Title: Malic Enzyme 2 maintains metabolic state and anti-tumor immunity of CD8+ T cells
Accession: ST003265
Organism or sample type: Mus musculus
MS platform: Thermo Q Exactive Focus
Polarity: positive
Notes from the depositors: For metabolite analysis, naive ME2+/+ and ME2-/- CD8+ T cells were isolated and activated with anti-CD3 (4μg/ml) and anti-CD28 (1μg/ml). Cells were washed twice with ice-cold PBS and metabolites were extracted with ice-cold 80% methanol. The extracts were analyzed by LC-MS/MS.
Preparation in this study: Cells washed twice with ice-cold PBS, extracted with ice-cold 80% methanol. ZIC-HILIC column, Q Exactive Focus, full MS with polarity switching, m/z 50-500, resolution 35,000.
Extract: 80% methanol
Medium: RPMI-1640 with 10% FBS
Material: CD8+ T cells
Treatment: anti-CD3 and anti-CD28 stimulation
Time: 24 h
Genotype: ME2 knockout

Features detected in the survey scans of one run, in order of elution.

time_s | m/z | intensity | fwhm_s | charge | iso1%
918 | 677.977 | 2.0e6 | 5 | - | -
918 | 718.979 | 1.9e6 | 5 | - | -
918 | 72.221 | 1.6e6 | 18 | - | -
918 | 908.985 | 1.6e6 | 5 | - | -
918 | 75.557 | 1.4e6 | 21 | - | -
918 | 81.333 | 1.1e6 | 15 | - | -
918 | 741.982 | 2.2e5 | 19 | - | -
919 | 636.976 | 2.3e6 | 11 | - | -
919 | 518.015 | 2.1e6 | 13 | - | -
919 | 269.994 | 2.0e6 | 9 | - | -
919 | 868.986 | 1.8e6 | 11 | - | -
919 | 612.984 | 1.7e6 | 7 | - | -
919 | 790.492 | 1.6e6 | 6 | - | -
919 | 444.943 | 1.6e6 | 6 | - | -
919 | 990.989 | 1.5e6 | 5 | - | -
919 | 953.997 | 1.5e6 | 9 | - | -
919 | 694.988 | 1.4e6 | 7 | - | -
919 | 967.026 | 1.3e6 | 6 | - | -
919 | 809.942 | 1.3e6 | 6 | - | -
919 | 128.752 | 9.7e5 | 15 | - | -
919 | 739.982 | 8.6e5 | 3 | - | -
919 | 740.537 | 6.6e5 | 2 | - | -
920 | 662.976 | 2.3e6 | 13 | - | -
920 | 777.970 | 1.9e6 | 25 | - | -
920 | 748.005 | 1.9e6 | 17 | - | -
920 | 575.976 | 1.8e6 | 6 | - | -
920 | 925.478 | 1.7e6 | 8 | - | -
920 | 564.980 | 8.7e5 | 6 | - | -
921 | 622.951 | 2.3e6 | 16 | - | -
921 | 767.938 | 1.9e6 | 7 | - | -
921 | 786.957 | 1.9e6 | 7 | - | -
921 | 427.944 | 1.7e6 | 6 | - | -
921 | 164.995 | 1.3e6 | 5 | - | -
921 | 625.945 | 1.1e6 | 5 | - | -
921 | 351.997 | 9.8e5 | 3 | - | -
921 | 554.917 | 8.8e5 | 5 | - | -
922 | 849.940 | 1.7e6 | 11 | - | -
922 | 602.922 | 1.5e6 | 8 | - | -
922 | 212.972 | 1.4e6 | 17 | - | -
922 | 376.942 | 1.4e6 | 6 | - | -
922 | 187.991 | 9.4e5 | 4 | - | -
922 | 739.418 | 7.6e5 | 2 | - | -
922 | 740.485 | 4.5e5 | 2 | - | -
922 | 742.912 | 4.2e5 | 2 | - | -
923 | 438.916 | 2.1e6 | 5 | - | -
923 | 422.885 | 1.7e6 | 4 | - | -
923 | 356.913 | 1.6e6 | 5 | - | -
923 | 210.956 | 1.6e6 | 5 | - | -
923 | 308.907 | 1.1e6 | 5 | - | -
923 | 532.952 | 7.9e5 | 5 | - | -
923 | 247.004 | 6.6e5 | 7 | - | -
923 | 374.879 | 6.0e5 | 4 | - | -
923 | 384.977 | 5.6e5 | 5 | - | -
924 | 226.904 | 2.3e6 | 10 | - | -
924 | 168.946 | 2.2e6 | 7 | - | -
924 | 446.846 | 1.8e6 | 5 | - | -
924 | 144.927 | 1.5e6 | 12 | - | -
924 | 302.974 | 1.3e6 | 8 | - | -
924 | 228.037 | 1.2e6 | 8 | - | -
924 | 220.971 | 1.1e6 | 12 | - | -
924 | 368.946 | 8.6e5 | 7 | - | -
924 | 204.922 | 5.2e5 | 11 | - | -
924 | 268.030 | 4.0e5 | 5 | - | -
924 | 263.985 | 2.5e5 | 7 | - | -
926 | 340.882 | 1.9e6 | 8 | - | -
926 | 266.897 | 1.3e6 | 12 | - | -
926 | 380.875 | 1.3e6 | 9 | - | -
926 | 332.869 | 8.1e5 | 12 | - | -
926 | 505.974 | 6.0e5 | 11 | - | -
926 | 486.839 | 5.2e5 | 7 | - | -
926 | 506.958 | 5.0e5 | 10 | - | -
926 | 284.889 | 4.8e5 | 28 | - | -
926 | 318.900 | 4.7e5 | 10 | - | -
926 | 286.943 | 4.5e5 | 10 | - | -
926 | 552.811 | 4.4e5 | 6 | - | -
926 | 529.985 | 4.2e5 | 14 | - | -
926 | 222.005 | 3.6e5 | 41 | - | -
926 | 527.956 | 3.6e5 | 8 | - | -
926 | 306.871 | 3.4e5 | 21 | - | -
926 | 217.104 | 3.1e5 | 9 | - | -
926 | 402.882 | 2.7e5 | 7 | - | -
926 | 482.823 | 2.6e5 | 9 | - | -
926 | 252.928 | 2.4e5 | 8 | - | -
926 | 505.961 | 2.2e5 | 16 | - | -
926 | 570.847 | 1.9e5 | 7 | - | -
926 | 522.815 | 1.9e5 | 9 | - | -
926 | 464.883 | 1.9e5 | 11 | - | -
926 | 204.993 | 1.8e5 | 9 | - | -
926 | 425.860 | 1.8e5 | 14 | - | -
926 | 253.924 | 1.6e5 | 33 | - | -
926 | 654.829 | 1.6e5 | 6 | - | -
926 | 270.894 | 1.5e5 | 9 | - | -
927 | 483.992 | 9.8e5 | 22 | - | -
927 | 508.003 | 7.4e5 | 43 | - | -
927 | 138.968 | 5.8e5 | 129 | - | -
927 | 204.940 | 5.1e5 | 30 | - | -
927 | 484.976 | 5.0e5 | 20 | - | -
927 | 244.932 | 4.1e5 | 31 | - | -
927 | 85.076 | 3.2e5 | 26 | - | -
927 | 240.916 | 2.8e5 | 10 | - | -
927 | 250.892 | 2.6e5 | 39 | - | -
927 | 290.884 | 2.5e5 | 31 | - | -
927 | 502.002 | 2.4e5 | 19 | - | -
927 | 359.888 | 2.2e5 | 19 | - | -
927 | 310.904 | 2.1e5 | 34 | - | -
927 | 425.045 | 1.3e5 | 10 | - | -
929 | 262.907 | 4.6e5 | 71 | - | -
929 | 268.893 | 3.7e5 | 86 | - | -
929 | 440.830 | 1.5e5 | 11 | - | -
929 | 396.849 | 1.4e5 | 20 | - | -
929 | 179.994 | 1.4e5 | 98 | - | -
929 | 462.820 | 1.1e5 | 14 | - | -
930 | 149.128 | 4.3e5 | 19 | - | -
930 | 139.123 | 2.0e5 | 20 | - | -
930 | 242.878 | 1.6e5 | 49 | - | -
930 | 282.871 | 1.5e5 | 29 | - | -
930 | 529.973 | 1.4e5 | 39 | - | -
931 | 998.303 | 5.6e5 | 9 | - | -
931 | 567.962 | 2.0e5 | 15 | - | -
932 | 993.907 | 1.0e6 | 10 | - | -
932 | 994.107 | 8.1e5 | 11 | - | -
932 | 998.103 | 8.0e5 | 9 | - | -
932 | 198.989 | 5.5e5 | 122 | - | -
932 | 115.123 | 5.0e5 | 42 | - | -
932 | 113.107 | 4.0e5 | 28 | - | -
932 | 87.092 | 2.9e5 | 25 | - | -
932 | 997.502 | 2.7e5 | 10 | - | -
932 | 356.856 | 2.0e5 | 26 | - | -
932 | 563.978 | 1.7e5 | 17 | - | -
933 | 308.091 | 1.6e5 | 67 | - | -
934 | 993.506 | 1.5e6 | 10 | 1 | 12
934 | 993.306 | 1.1e6 | 10 | 1 | 34
934 | 997.902 | 6.8e5 | 11 | - | -
934 | 993.106 | 5.2e5 | 11 | - | -
934 | 831.753 | 2.6e5 | 6 | - | -
934 | 827.923 | 2.1e5 | 8 | 3 | 121
934 | 228.196 | 1.5e5 | 74 | - | -
934 | 311.882 | 1.4e5 | 26 | - | -
934 | 98.096 | 1.3e5 | 120 | - | -
934 | 823.930 | 1.3e5 | 6 | - | -
935 | 993.707 | 1.4e6 | 10 | - | -
935 | 997.702 | 5.3e5 | 11 | - | -
935 | 998.504 | 2.7e5 | 11 | - | -
935 | 828.090 | 2.1e5 | 8 | 3 | 95
935 | 992.910 | 1.8e5 | 8 | - | -
935 | 271.890 | 1.6e5 | 39 | - | -
935 | 832.088 | 1.6e5 | 7 | - | -
935 | 823.428 | 1.5e5 | 6 | 3 | 112
935 | 141.139 | 1.2e5 | 78 | - | -
935 | 996.906 | 1.1e5 | 6 | - | -
936 | 988.113 | 8.1e5 | 8 | - | -
936 | 988.514 | 5.4e5 | 8 | - | -
936 | 831.920 | 1.6e5 | 6 | - | -
936 | 326.852 | 1.5e5 | 64 | - | -
936 | 706.226 | 1.2e5 | 7 | - | -
937 | 523.998 | 9.5e5 | 22 | 1 | 12
937 | 156.077 | 5.4e5 | 125 | - | -
937 | 987.913 | 5.0e5 | 8 | 1 | 37
937 | 338.342 | 4.1e5 | 45 | - | -
937 | 988.715 | 3.8e5 | 7 | - | -
937 | 545.980 | 3.6e5 | 20 | - | -
937 | 987.712 | 2.6e5 | 8 | - | -
937 | 992.710 | 2.5e5 | 9 | - | -
937 | 992.510 | 2.4e5 | 10 | - | -
937 | 992.309 | 2.0e5 | 8 | - | -
937 | 823.596 | 1.6e5 | 6 | - | -
938 | 988.314 | 6.5e5 | 8 | - | -
938 | 141.113 | 2.3e5 | 125 | - | -
938 | 992.108 | 1.2e5 | 5 | - | -
939 | 374.858 | 2.3e5 | 38 | - | -
939 | 329.316 | 1.2e5 | 56 | - | -
939 | 142.026 | 1.2e5 | 66 | - | -
940 | 282.279 | 1.7e5 | 67 | - | -
941 | 308.886 | 2.3e5 | 58 | - | -
944 | 339.345 | 1.2e5 | 37 | - | -
947 | 260.880 | 2.1e5 | 83 | - | -
950 | 202.886 | 1.3e5 | 71 | - | -
952 | 265.112 | 1.3e6 | 18 | - | -
953 | 122.071 | 2.2e5 | 20 | - | -
954 | 250.093 | 5.0e5 | 18 | - | -
954 | 320.079 | 3.0e5 | 14 | - | -
955 | 266.115 | 1.5e5 | 19 | - | -
958 | 298.097 | 1.9e5 | 24 | - | -
959 | 149.128 | 9.2e5 | 29 | - | -
960 | 71.073 | 1.2e5 | 17 | - | -
960 | 249.907 | 1.2e5 | 77 | - | -
963 | 601.335 | 1.7e5 | 14 | - | -
965 | 238.898 | 2.1e5 | 82 | - | -
970 | 203.114 | 3.7e5 | 23 | - | -
972 | 88.076 | 1.5e6 | 257 | - | -
973 | 159.169 | 1.8e5 | 190 | - | -
975 | 846.293 | 1.6e5 | 54 | - | -
976 | 242.642 | 1.8e6 | 7 | 2 | 20
976 | 907.495 | 2.0e5 | 15 | - | -
976 | 993.263 | 1.9e5 | 21 | - | -
976 | 993.717 | 1.8e5 | 17 | - | -
976 | 995.262 | 1.7e5 | 11 | - | -
976 | 995.626 | 1.4e5 | 14 | - | -
977 | 484.276 | 6.8e5 | 7 | 1 | 23
977 | 907.161 | 5.9e5 | 14 | - | -
